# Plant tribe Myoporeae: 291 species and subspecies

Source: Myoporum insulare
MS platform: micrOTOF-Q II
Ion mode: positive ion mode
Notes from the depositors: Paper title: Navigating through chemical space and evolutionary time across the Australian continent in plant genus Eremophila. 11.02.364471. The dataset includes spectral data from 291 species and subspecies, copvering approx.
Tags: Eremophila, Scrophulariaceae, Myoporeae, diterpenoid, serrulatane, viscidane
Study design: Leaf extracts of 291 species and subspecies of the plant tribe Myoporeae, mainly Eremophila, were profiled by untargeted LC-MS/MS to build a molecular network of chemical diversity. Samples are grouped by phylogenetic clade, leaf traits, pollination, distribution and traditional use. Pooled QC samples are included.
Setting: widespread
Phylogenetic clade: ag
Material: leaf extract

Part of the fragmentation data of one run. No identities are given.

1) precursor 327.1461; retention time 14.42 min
69.0697|206; 83.0129|349; 95.0856|92; 187.0763|52; 217.0868|56; 225.0912|57; 227.0719|232; 229.0868|58; 231.0662|999; 232.0695|121; 241.0872|162; 243.0670|104; 243.0975|81; 244.0744|77; 245.0814|298; 253.0862|137; 257.0816|213; 259.0954|70; 267.1386|145; 271.0974|223; 281.1536|80; 309.1504|166

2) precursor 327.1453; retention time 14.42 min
69.0698|198; 83.0129|361; 95.0858|102; 187.0762|58; 203.0712|55; 225.0905|59; 227.0709|238; 229.0860|60; 231.0658|999; 232.0697|123; 241.0859|164; 243.0675|87; 243.0977|85; 244.0737|79; 245.0810|311; 253.0869|128; 257.0811|230; 259.0966|65; 267.1385|117; 271.0968|253; 281.1541|80; 309.1478|167

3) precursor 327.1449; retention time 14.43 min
69.0700|190; 83.0128|361; 95.0852|99; 187.0759|59; 217.0851|52; 225.0901|58; 227.0705|236; 229.0857|55; 231.0652|999; 232.0688|128; 241.0860|165; 243.0667|92; 243.0981|72; 244.0732|73; 245.0815|305; 253.0857|137; 257.0817|218; 259.0951|80; 267.1369|138; 271.0955|260; 281.1532|87; 309.1485|159

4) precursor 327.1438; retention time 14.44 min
69.0698|198; 83.0125|378; 95.0859|85; 187.0773|61; 217.0862|67; 225.0912|56; 227.0704|249; 229.0838|66; 231.0657|999; 232.0688|124; 241.0854|171; 243.0691|89; 243.0953|73; 244.0737|83; 245.0808|330; 253.0866|132; 257.0809|209; 259.0977|82; 267.1381|138; 271.0966|244; 281.1538|93; 309.1492|163

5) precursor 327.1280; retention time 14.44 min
69.0696|200; 83.0128|370; 95.0856|89; 187.0755|53; 217.0867|59; 225.0919|61; 227.0707|262; 229.0859|51; 231.0655|999; 232.0699|129; 241.0861|179; 243.0672|77; 243.0986|80; 244.0710|75; 245.0816|281; 253.0867|146; 257.0808|204; 259.0965|64; 267.1373|133; 271.0964|230; 281.1551|66; 309.1483|177

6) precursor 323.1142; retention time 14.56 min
83.0114|263; 93.0668|100; 109.1044|70; 227.0741|85; 228.0729|65; 228.1464|63; 231.0641|183; 239.1058|128; 244.0704|602; 245.0735|213; 253.1230|89; 254.1017|67; 255.1017|279; 256.0688|150; 265.1040|85; 277.1261|95; 279.1273|67; 295.1315|999; 296.1334|226; 297.1417|65; 305.1125|82; 308.0991|70

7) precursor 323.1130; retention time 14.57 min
83.0135|282; 93.0698|110; 227.0665|94; 227.0974|82; 228.0840|94; 231.0669|258; 239.1048|259; 243.0728|117; 244.0717|442; 245.0833|132; 251.1230|66; 254.0861|73; 255.1028|192; 256.0771|156; 259.1125|67; 269.1561|67; 277.1102|102; 278.1323|94; 279.1313|86; 295.1342|999; 296.1372|280; 305.1123|68

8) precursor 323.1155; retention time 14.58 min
83.0117|452; 93.0717|119; 109.1018|146; 213.1002|94; 227.0732|79; 231.0671|265; 239.1144|152; 240.1044|96; 243.0644|123; 243.1393|71; 244.0741|743; 245.0816|108; 249.1268|99; 255.0684|98; 255.0967|237; 256.0673|182; 262.0964|72; 277.1174|146; 295.1354|999; 296.1393|363; 297.1410|92; 305.1241|100

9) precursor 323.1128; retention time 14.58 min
83.0125|281; 93.0716|85; 203.0674|66; 227.0644|91; 231.0656|288; 239.1066|177; 241.0838|88; 243.0692|114; 244.0752|379; 245.0801|141; 254.0984|64; 255.0993|131; 256.0711|162; 262.1014|62; 267.1325|68; 269.0822|58; 277.1186|148; 279.1391|60; 281.0893|95; 295.1333|999; 296.1363|151; 305.1130|82

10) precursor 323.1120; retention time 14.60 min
83.0132|323; 93.0727|58; 226.1013|63; 227.0663|70; 231.0617|209; 232.0757|50; 234.0954|62; 239.1049|147; 240.1037|53; 243.0661|189; 244.0742|442; 245.0807|103; 255.1125|156; 256.0752|133; 262.0980|116; 269.1236|56; 277.1265|119; 280.1112|92; 295.1336|999; 296.1339|174; 297.1398|144; 308.1037|80

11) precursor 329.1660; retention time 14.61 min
69.0701|215; 83.0123|191; 95.0961|64; 211.0756|75; 214.1380|80; 217.0869|108; 227.0740|135; 229.0854|70; 231.0640|354; 232.0680|223; 245.0770|119; 253.1447|64; 257.0776|107; 258.0966|82; 259.0988|999; 260.1044|212; 267.1390|77; 271.0985|96; 272.1016|71; 280.1031|95; 295.1323|99; 327.1633|199

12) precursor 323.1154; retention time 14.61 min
71.0495|86; 83.0122|351; 93.0735|103; 203.0674|86; 231.0691|236; 239.1072|176; 240.1050|89; 243.0769|207; 244.0741|528; 245.0809|131; 254.1442|84; 255.0943|215; 255.1379|106; 256.0727|209; 269.1541|82; 279.1345|94; 295.1315|999; 296.1421|273; 297.1505|73; 297.2009|70; 305.1194|125; 308.1053|73

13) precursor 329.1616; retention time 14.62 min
69.0693|67; 83.0121|139; 203.0695|78; 217.0791|80; 229.0817|89; 231.0653|377; 232.0700|124; 243.1427|63; 245.0805|130; 257.0809|68; 258.0917|63; 259.0954|999; 260.0988|115; 260.1338|94; 267.1367|81; 271.0953|115; 271.1295|165; 272.1357|63; 280.1069|63; 295.1310|74; 309.1441|71; 327.1598|230

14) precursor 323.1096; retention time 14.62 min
83.0116|384; 93.0710|77; 227.0876|98; 228.0771|80; 231.0645|186; 239.1102|205; 241.0842|68; 243.0742|106; 244.0759|375; 245.0823|117; 251.1488|86; 255.1024|181; 256.0727|191; 257.0860|83; 262.0964|69; 277.1128|90; 281.0939|105; 294.1216|69; 295.1339|999; 296.1359|100; 297.1458|79; 308.1029|74

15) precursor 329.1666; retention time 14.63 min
69.0695|78; 70.0726|50; 83.0119|98; 109.1037|43; 173.0982|40; 187.0801|74; 226.0963|55; 227.0679|85; 229.0747|49; 231.0671|249; 232.0679|55; 241.0949|50; 245.0806|158; 253.0963|50; 259.0954|999; 260.1045|161; 271.1284|81; 273.1063|42; 309.1447|57; 313.1774|59; 327.1645|70; 329.1692|78

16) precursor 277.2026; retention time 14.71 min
67.0541|127; 69.0701|164; 77.0417|86; 79.0550|732; 80.0561|58; 81.0694|178; 85.0641|52; 91.0539|161; 93.0706|999; 95.0853|161; 105.0723|122; 107.0873|361; 109.0998|53; 119.0871|69; 121.1006|304; 122.1115|45; 133.0989|76; 135.1167|153; 147.1130|83; 149.1316|58; 171.0759|43; 235.1844|49

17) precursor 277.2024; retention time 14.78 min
67.0556|100; 69.0698|80; 77.0382|87; 79.0543|801; 80.0590|42; 81.0696|216; 83.0854|53; 91.0542|225; 92.0542|36; 93.0701|999; 94.0742|46; 95.0463|48; 95.0884|152; 105.0706|189; 107.0866|414; 109.1008|119; 119.0852|76; 121.1011|394; 122.1053|41; 133.0994|61; 135.1173|167; 149.1313|60

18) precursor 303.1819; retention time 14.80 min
67.0529|67; 93.0708|69; 95.0836|150; 107.0868|80; 109.1008|999; 110.1015|75; 119.0865|58; 131.0874|79; 145.1003|65; 160.1278|57; 163.1009|60; 173.0981|54; 185.1000|55; 191.1050|95; 201.1219|72; 214.1257|55; 217.1530|69; 229.1581|56; 229.1949|53; 257.1934|57; 275.1957|76; 285.1888|57

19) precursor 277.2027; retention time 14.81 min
67.0552|130; 69.0704|88; 77.0387|105; 79.0547|500; 80.0577|34; 81.0695|186; 83.0869|105; 91.0554|247; 93.0698|999; 94.0727|90; 95.0858|147; 105.0680|180; 107.0857|344; 108.0895|47; 109.1036|79; 119.0853|55; 121.1016|253; 133.1028|64; 135.1182|134; 136.1181|41; 147.1195|55; 149.1352|41

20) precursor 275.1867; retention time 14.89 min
67.0544|161; 69.0701|110; 77.0395|230; 79.0537|873; 81.0704|217; 83.0868|39; 91.0549|185; 93.0704|999; 95.0847|242; 97.0591|44; 105.0689|84; 107.0866|406; 109.0995|163; 117.0780|40; 119.0847|86; 121.1045|241; 133.1028|60; 134.1026|38; 135.1197|189; 147.1164|54; 147.1441|40; 149.1318|60

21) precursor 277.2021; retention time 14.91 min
67.0549|99; 69.0700|179; 77.0378|186; 79.0547|463; 81.0680|245; 83.0860|48; 91.0545|319; 93.0697|999; 94.0725|77; 95.0855|127; 105.0714|73; 107.0852|369; 108.0904|45; 109.1010|183; 119.0846|101; 120.0876|36; 121.1027|363; 123.1128|51; 133.0986|72; 135.1175|299; 136.1210|51; 149.1336|53

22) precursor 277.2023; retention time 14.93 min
67.0541|226; 69.0716|64; 77.0389|118; 79.0541|799; 81.0708|276; 83.0866|66; 91.0541|315; 92.0591|36; 93.0701|999; 94.0734|80; 95.0855|149; 105.0714|115; 107.0860|476; 108.0884|36; 109.0999|90; 119.0837|93; 121.1033|238; 133.1016|57; 134.1040|48; 135.1196|191; 147.1192|52; 163.1508|39

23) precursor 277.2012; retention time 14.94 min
67.0539|181; 69.0687|97; 71.0474|36; 77.0392|73; 79.0537|401; 81.0687|285; 83.0848|99; 85.0677|30; 91.0548|180; 93.0707|999; 94.0734|60; 95.0501|36; 95.0854|151; 105.0693|104; 107.0851|345; 108.0899|37; 109.1013|96; 119.0841|72; 121.1016|291; 133.1047|35; 135.1184|186; 149.1295|37

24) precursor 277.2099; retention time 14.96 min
67.0526|234; 69.0704|89; 71.0479|43; 77.0394|101; 79.0542|659; 80.0568|67; 81.0689|304; 83.0849|38; 91.0539|232; 93.0696|999; 94.0745|46; 95.0853|182; 96.0835|52; 97.1037|59; 105.0707|94; 107.0856|381; 108.0902|64; 119.0846|66; 121.1016|331; 135.1155|166; 147.1173|46; 149.1329|86

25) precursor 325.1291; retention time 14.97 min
46.9316|58; 67.0544|165; 68.0502|56; 95.0858|893; 96.0915|122; 163.0397|57; 224.1165|65; 227.0723|134; 229.0759|80; 231.0664|999; 232.0665|136; 244.0750|72; 255.0712|64; 255.1033|95; 256.0718|211; 257.0755|71; 264.1222|64; 269.1305|66; 279.1519|98; 297.1512|105; 298.1599|63; 323.1266|70

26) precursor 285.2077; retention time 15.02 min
69.0694|288; 91.0519|101; 109.1039|150; 121.0626|181; 135.0788|81; 146.0714|102; 147.0819|158; 159.0797|456; 160.0854|81; 161.0989|451; 162.1090|133; 173.0943|554; 174.0986|112; 175.1107|999; 176.1127|192; 187.1100|429; 188.1150|81; 200.1199|106; 201.1271|864; 202.1298|209; 215.1438|274; 229.1540|180

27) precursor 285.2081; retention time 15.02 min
69.0702|205; 83.0838|78; 109.1001|255; 121.0651|115; 135.0848|180; 147.0800|315; 159.0808|465; 160.0856|73; 161.0976|657; 162.1000|82; 173.0987|452; 174.1090|70; 175.1106|999; 176.1163|66; 187.1123|310; 201.1286|940; 202.1298|145; 215.1452|208; 216.1417|124; 229.1588|132; 230.1610|63; 243.1816|79

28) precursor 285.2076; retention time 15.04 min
69.0692|158; 109.1004|114; 121.0663|45; 135.0830|132; 147.0823|177; 159.0814|444; 160.0854|83; 161.0975|706; 162.0960|103; 173.0956|485; 174.0997|73; 175.1116|913; 176.1154|85; 187.1132|157; 188.1168|59; 189.1300|56; 201.1286|999; 202.1328|214; 215.1419|317; 216.1561|67; 229.1593|207; 244.1852|69

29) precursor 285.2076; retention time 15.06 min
69.0694|78; 83.0878|93; 107.0827|62; 109.1020|141; 121.0660|102; 135.0806|172; 147.0801|191; 159.0803|292; 160.0854|130; 161.0990|457; 162.1007|88; 172.0871|80; 173.0973|452; 174.1001|67; 175.1127|795; 176.1176|141; 187.1144|252; 189.1248|98; 201.1282|999; 202.1359|95; 215.1420|152; 229.1595|140

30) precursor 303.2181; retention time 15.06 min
69.0692|73; 83.0851|27; 109.1027|52; 121.0663|33; 135.0817|48; 147.0809|87; 159.0816|97; 160.0840|50; 161.0962|260; 173.0969|239; 174.1045|25; 175.1125|999; 176.1159|105; 187.1105|133; 188.1120|32; 189.1281|28; 201.1285|328; 202.1349|33; 215.1465|95; 229.1599|112; 285.2206|92; 286.2218|29
